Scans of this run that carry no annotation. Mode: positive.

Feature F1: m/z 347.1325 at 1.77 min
minor	84.027; 86.098; 104.053; 124.079; 130.050; 132.101; 135.101; 143.124; 158.086; 166.085; 173.086; 179.086; 203.110; 218.134; 227.122; 231.046; 240.116; 243.045; 284.089; 294.850; 315.163; 324.718
moderate	84.046; 120.082; 129.102; 136.061; 170.085
major	347.134

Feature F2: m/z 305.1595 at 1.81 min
moderate	81.069; 86.085; 90.043; 111.081; 130.046; 132.105; 135.998; 136.929; 142.030; 144.030; 146.059; 149.024; 188.070; 191.111; 205.101; 215.163; 217.960; 219.062; 227.204; 232.049; 254.123; 271.762; 273.125; 284.972; 288.113; 293.013; 297.173
major	305.156

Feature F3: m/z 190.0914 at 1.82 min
minor	86.989; 96.999; 98.097; 129.977; 144.084; 144.985; 146.064; 160.136; 162.964; 162.991; 172.006; 172.104; 173.040; 174.070; 175.053; 180.976
moderate	101.045; 144.102; 173.064
major	190.093

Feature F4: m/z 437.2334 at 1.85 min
minor	130.049; 203.069; 207.096; 212.105; 226.122; 235.123; 260.167; 304.184; 358.861; 418.223; 428.219; 428.746; 435.189
moderate	90.055; 110.071; 120.079; 127.087; 129.065; 129.103; 155.083; 186.089; 212.142; 357.220; 371.684; 373.206; 373.710; 435.226
major	437.234

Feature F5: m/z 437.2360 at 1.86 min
minor	84.044; 84.084; 115.089; 120.075; 127.087; 129.065; 130.067; 136.076; 201.096; 238.069; 243.137; 275.139; 283.170; 308.068; 342.151; 344.704; 357.215; 371.682; 380.676; 385.047; 418.225
moderate	86.095; 129.103; 146.065; 155.082; 373.207; 435.195
major	437.236

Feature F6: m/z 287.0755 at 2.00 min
minor	76.024; 132.005; 133.039; 144.008; 147.018; 147.056; 149.039; 149.098; 158.032; 165.085; 167.143; 171.020; 186.095; 190.124; 191.119; 210.134; 216.095; 230.996; 243.973; 244.133; 244.989; 245.063; 251.168; 262.104; 269.152; 270.122
major	287.075

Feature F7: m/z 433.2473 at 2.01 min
moderate	101.071; 120.080; 129.102; 130.052; 136.080; 141.105; 147.078; 147.114; 148.062; 162.132; 169.101; 169.133; 172.124; 173.138; 196.129; 217.137; 236.158; 240.133; 245.126; 260.201; 286.110; 316.169; 329.837; 362.218; 398.227; 414.201
major	86.095; 433.244

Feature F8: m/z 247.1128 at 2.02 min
minor	84.049; 84.057; 85.008; 101.043; 101.067; 102.059; 118.071; 125.061; 127.060; 130.055; 131.047; 144.015; 147.105; 156.986; 162.019; 173.044; 174.047; 184.993; 197.033; 201.113; 202.048; 206.016; 219.047; 219.148; 230.040; 230.084
moderate	144.086
major	247.113

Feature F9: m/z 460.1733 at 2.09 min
minor	93.070; 139.060; 144.012; 146.101; 158.025; 184.073; 196.075; 197.121; 254.071; 308.105; 331.135; 340.070; 384.165; 457.744
moderate	86.099; 128.054; 130.050; 150.099; 177.036; 179.049; 204.112; 211.070; 230.165; 233.068; 296.114; 443.172; 458.213
major	460.178

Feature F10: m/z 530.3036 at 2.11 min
moderate	86.096; 143.121; 145.034; 148.062; 159.115; 175.083; 186.123; 205.094; 238.116; 256.113; 257.131; 257.171; 261.860; 267.152; 327.199; 397.754; 409.213; 483.246; 511.544; 522.475; 524.675; 527.922
major	155.084; 169.097; 285.154; 356.233; 384.227; 528.270

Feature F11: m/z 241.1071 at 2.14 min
minor	129.071; 132.036; 134.059; 156.102; 170.982; 193.088; 194.960; 197.057; 202.103; 217.033; 217.992; 223.129
moderate	132.011
major	241.108

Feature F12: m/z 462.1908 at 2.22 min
minor	173.014; 200.113; 226.191; 246.126; 308.096; 413.024; 433.092
moderate	130.054; 131.045; 144.013; 158.015; 162.023; 180.052; 189.077; 201.098; 233.079; 234.065; 333.156; 367.849; 387.151; 387.662; 388.946; 439.261; 448.275; 449.244; 460.007
major	177.034; 462.195

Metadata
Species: Mus musculus
MS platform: Bruker impact HD (Q-TOF)
Time: embryonic day 17.5
Material: maternal brain
Project: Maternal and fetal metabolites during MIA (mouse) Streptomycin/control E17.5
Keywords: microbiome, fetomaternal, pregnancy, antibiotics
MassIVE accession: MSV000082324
